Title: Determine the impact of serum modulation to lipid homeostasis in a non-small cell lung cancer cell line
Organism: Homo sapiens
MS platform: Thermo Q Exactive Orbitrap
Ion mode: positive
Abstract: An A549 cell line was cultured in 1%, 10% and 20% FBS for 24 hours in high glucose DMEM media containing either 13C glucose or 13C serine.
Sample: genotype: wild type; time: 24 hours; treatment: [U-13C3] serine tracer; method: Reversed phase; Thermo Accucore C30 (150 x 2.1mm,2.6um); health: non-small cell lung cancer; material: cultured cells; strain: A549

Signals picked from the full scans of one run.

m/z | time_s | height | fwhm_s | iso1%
1175.862 | 1109 | 9.1e5 | 6 | 78
712.524 | 1109 | 8.4e5 | 6 | 37
756.592 | 1109 | 8.0e5 | 25 | -
786.599 | 1110 | 5.2e8 | 13 | 50
785.083 | 1110 | 2.2e6 | 7 | 22
768.553 | 1110 | 1.2e6 | 7 | -
782.565 | 1111 | 2.8e7 | 16 | -
792.550 | 1111 | 3.3e6 | 6 | 57
798.538 | 1111 | 2.7e6 | 14 | -
738.541 | 1111 | 1.6e6 | 7 | 49
808.580 | 1111 | 1.4e7 | 11 | 48
824.553 | 1111 | 1.5e6 | 10 | 41
784.570 | 1111 | 1.4e6 | 14 | -
1221.342 | 1111 | 1.4e6 | 7 | 92
731.577 | 1111 | 1.2e6 | 11 | -
824.615 | 1112 | 8.9e5 | 25 | -
820.357 | 1113 | 5.9e6 | 5 | 31
801.326 | 1113 | 1.1e6 | 5 | 38
882.604 | 1113 | 6.9e5 | 6 | 57
760.304 | 1113 | 7.8e7 | 5 | 28
777.327 | 1113 | 5.3e7 | 5 | 30
805.357 | 1113 | 2.9e6 | 6 | 30
664.456 | 1113 | 2.6e6 | 10 | 22
816.421 | 1113 | 2.3e6 | 144 | 38
782.283 | 1113 | 2.0e6 | 6 | 31
692.520 | 1113 | 7.6e5 | 8 | 48
798.253 | 1113 | 7.6e5 | 7 | 37
577.518 | 1116 | 3.4e6 | 7 | 35
832.580 | 1116 | 1.3e6 | 9 | 69
718.538 | 1117 | 2.9e7 | 8 | 49
776.557 | 1117 | 1.9e6 | 7 | 54
740.520 | 1117 | 1.4e6 | 7 | 40
772.522 | 1117 | 7.1e5 | 6 | 46
810.599 | 1117 | 4.7e7 | 10 | 51
750.543 | 1117 | 1.2e7 | 6 | 44
862.630 | 1118 | 3.5e6 | 11 | 56
744.554 | 1119 | 5.2e7 | 7 | 49
836.614 | 1119 | 9.8e6 | 14 | 52
726.543 | 1119 | 8.7e6 | 8 | 44
774.315 | 1119 | 4.0e6 | 5 | 30
603.534 | 1119 | 3.8e6 | 6 | 36
706.573 | 1119 | 3.4e6 | 10 | 37
766.533 | 1119 | 2.0e6 | 6 | 51
820.620 | 1119 | 1.7e6 | 14 | 56
791.341 | 1119 | 2.5e6 | 6 | 34
888.646 | 1120 | 2.6e6 | 10 | 57
688.527 | 1120 | 1.6e6 | 6 | 46
795.573 | 1121 | 1.0e6 | 10 | -
748.585 | 1122 | 1.3e7 | 10 | 46
696.650 | 1122 | 8.6e5 | 7 | 47
768.553 | 1123 | 7.6e7 | 6 | 54
812.615 | 1123 | 3.0e7 | 23 | 48
732.590 | 1123 | 7.4e6 | 13 | 44
627.534 | 1123 | 6.0e6 | 6 | 38
790.534 | 1123 | 3.5e6 | 7 | 53
758.607 | 1123 | 1.9e6 | 18 | 57
738.543 | 1124 | 3.4e6 | 6 | 47
542.541 | 1124 | 1.7e6 | 5 | 35
540.534 | 1124 | 8.5e5 | 5 | -
793.567 | 1124 | 3.2e6 | 10 | 73
829.647 | 1125 | 1.1e7 | 9 | 44
735.628 | 1126 | 1.5e6 | 9 | 39
738.624 | 1126 | 1.1e6 | 7 | 55
734.624 | 1126 | 9.0e5 | 9 | -
764.639 | 1127 | 8.7e5 | 8 | -
768.588 | 1128 | 2.1e6 | 10 | -
733.621 | 1128 | 1.7e6 | 8 | -
782.604 | 1128 | 7.5e5 | 13 | -
575.540 | 1129 | 4.2e6 | 5 | 32
580.495 | 1129 | 1.5e6 | 5 | 39
540.503 | 1129 | 9.3e5 | 5 | 42
537.535 | 1130 | 4.2e6 | 9 | 33
818.605 | 1131 | 2.1e6 | 11 | 47
1295.363 | 1132 | 1.6e6 | 6 | 95
1294.362 | 1132 | 1.2e6 | 6 | -
752.559 | 1132 | 5.0e6 | 8 | 41
726.543 | 1133 | 8.6e6 | 7 | 45
748.526 | 1133 | 9.0e5 | 6 | 42
537.394 | 1134 | 1.7e6 | 7 | 27
560.470 | 1134 | 1.0e6 | 7 | 28
532.439 | 1135 | 6.4e6 | 9 | 28
515.412 | 1135 | 2.6e6 | 8 | 29
658.540 | 1135 | 2.2e6 | 7 | 42
684.555 | 1136 | 8.1e5 | 6 | 43
776.558 | 1136 | 1.4e7 | 6 | 49
797.585 | 1136 | 1.2e6 | 11 | -
741.561 | 1136 | 9.0e5 | 13 | 16
774.600 | 1137 | 5.1e7 | 12 | 48
779.631 | 1137 | 3.4e7 | 9 | 46
800.615 | 1137 | 2.1e7 | 12 | 57
798.540 | 1137 | 1.5e6 | 7 | 48
778.624 | 1137 | 1.1e6 | 9 | -
822.597 | 1137 | 9.6e5 | 9 | 49
758.222 | 1138 | 5.0e7 | 8 | 74
718.574 | 1138 | 4.4e7 | 11 | 46
796.582 | 1138 | 2.4e6 | 13 | -
740.557 | 1138 | 2.0e6 | 13 | -
838.631 | 1139 | 5.7e6 | 12 | 49
792.587 | 1139 | 1.4e6 | 11 | 44
744.590 | 1139 | 8.6e7 | 11 | 47
766.571 | 1139 | 3.8e6 | 9 | 49
770.605 | 1140 | 2.9e7 | 13 | 50
737.585 | 1141 | 5.1e6 | 6 | 41
589.566 | 1141 | 1.4e6 | 6 | 32
676.527 | 1141 | 1.1e6 | 7 | 41
882.276 | 1142 | 7.8e5 | 5 | 33
877.321 | 1143 | 1.0e7 | 5 | 26
860.294 | 1143 | 1.0e7 | 5 | 29
905.352 | 1143 | 1.3e6 | 5 | 34
772.577 | 1143 | 8.1e5 | 7 | 50
820.620 | 1143 | 3.0e6 | 13 | 49
702.543 | 1144 | 6.2e7 | 7 | 45
794.604 | 1144 | 8.5e6 | 12 | 49
724.525 | 1144 | 4.9e6 | 6 | 37
561.524 | 1144 | 1.9e6 | 7 | 34
750.539 | 1144 | 8.8e5 | 9 | -
728.559 | 1145 | 1.4e7 | 7 | 45
742.573 | 1145 | 2.1e6 | 14 | 40
778.573 | 1145 | 2.1e6 | 11 | -
826.630 | 1145 | 1.1e6 | 16 | 47
720.590 | 1146 | 7.5e7 | 11 | 44
563.464 | 1146 | 1.8e6 | 6 | 36
558.509 | 1147 | 7.1e6 | 5 | 31
523.471 | 1147 | 2.0e6 | 5 | 31
285.242 | 1147 | 1.0e6 | 6 | 18
522.597 | 1147 | 3.0e6 | 6 | 34
746.606 | 1148 | 1.8e8 | 13 | 47
698.255 | 1148 | 7.3e5 | 6 | 64
752.558 | 1148 | 5.7e7 | 6 | 48
772.620 | 1148 | 3.8e7 | 13 | 47
774.540 | 1149 | 4.1e6 | 6 | 48
313.273 | 1149 | 1.5e6 | 7 | 20
779.577 | 1149 | 9.9e5 | 11 | -
339.289 | 1149 | 8.9e5 | 10 | 24
584.524 | 1149 | 1.2e7 | 6 | 37
549.487 | 1149 | 2.4e6 | 6 | 33
864.647 | 1149 | 1.7e6 | 28 | -
589.480 | 1150 | 2.9e6 | 7 | 38
311.257 | 1150 | 1.2e6 | 6 | 16
768.587 | 1151 | 7.5e6 | 14 | 44
610.540 | 1151 | 5.4e6 | 6 | 45
865.650 | 1151 | 8.3e5 | 30 | -
660.556 | 1151 | 7.6e5 | 6 | 43
575.502 | 1151 | 7.4e5 | 7 | 37
615.495 | 1152 | 1.5e6 | 6 | 36
1368.381 | 1152 | 9.9e5 | 6 | 132
890.662 | 1152 | 1.3e6 | 12 | 57
705.563 | 1152 | 1.2e6 | 7 | 68
796.620 | 1155 | 1.0e7 | 12 | 49
621.591 | 1155 | 1.1e6 | 5 | 45
599.610 | 1156 | 3.8e6 | 5 | 38
581.599 | 1156 | 1.7e6 | 5 | 39
822.636 | 1156 | 1.4e6 | 17 | 54
794.708 | 1156 | 5.8e6 | 7 | 46
770.570 | 1156 | 3.4e6 | 6 | 56
785.653 | 1157 | 3.5e6 | 9 | 49
755.578 | 1157 | 2.7e6 | 6 | 56
762.600 | 1159 | 1.0e8 | 10 | 46
784.583 | 1159 | 3.9e6 | 9 | 46
814.631 | 1160 | 6.4e7 | 12 | 51
836.612 | 1160 | 2.8e6 | 12 | 53
734.606 | 1160 | 1.2e6 | 25 | -
765.609 | 1161 | 1.8e6 | 10 | -
760.640 | 1161 | 1.1e6 | 11 | 65
788.616 | 1162 | 3.5e8 | 11 | 50
810.597 | 1162 | 1.7e7 | 13 | 49
826.571 | 1163 | 1.4e6 | 10 | 50
720.555 | 1163 | 1.1e6 | 7 | 52
759.637 | 1163 | 2.3e6 | 11 | -
773.589 | 1163 | 1.4e6 | 8 | -
758.606 | 1164 | 3.8e6 | 13 | 44
804.588 | 1164 | 6.9e5 | 7 | 57
811.667 | 1164 | 1.1e7 | 9 | 48
605.550 | 1164 | 3.2e6 | 7 | 39
746.571 | 1165 | 3.6e7 | 7 | 51
768.551 | 1165 | 2.7e6 | 7 | 50
778.575 | 1166 | 1.4e6 | 7 | 52
832.240 | 1167 | 3.4e7 | 7 | 81
754.574 | 1167 | 5.5e6 | 7 | 44
716.559 | 1168 | 2.2e6 | 7 | 45
840.647 | 1171 | 2.8e6 | 17 | 48
568.534 | 1174 | 1.1e6 | 5 | 37
776.618 | 1174 | 1.0e6 | 13 | 47
598.541 | 1174 | 8.4e5 | 6 | 42
603.572 | 1174 | 7.8e6 | 6 | 40
608.528 | 1174 | 3.8e6 | 6 | 35
332.321 | 1174 | 8.3e5 | 5 | 19
760.622 | 1176 | 2.8e6 | 16 | 42
780.592 | 1179 | 1.1e6 | 6 | 49
866.664 | 1180 | 8.9e5 | 18 | 52
754.576 | 1181 | 2.9e6 | 6 | 46
587.549 | 1181 | 7.7e5 | 7 | 37
565.569 | 1182 | 9.1e6 | 8 | 39
644.562 | 1183 | 2.7e6 | 8 | 42
799.670 | 1183 | 2.4e6 | 11 | 50
649.517 | 1183 | 1.5e6 | 6 | 40
627.535 | 1183 | 8.0e5 | 5 | 41
618.546 | 1185 | 1.5e6 | 8 | 38
361.274 | 1186 | 8.7e5 | 7 | 22
623.501 | 1186 | 8.4e5 | 8 | 36
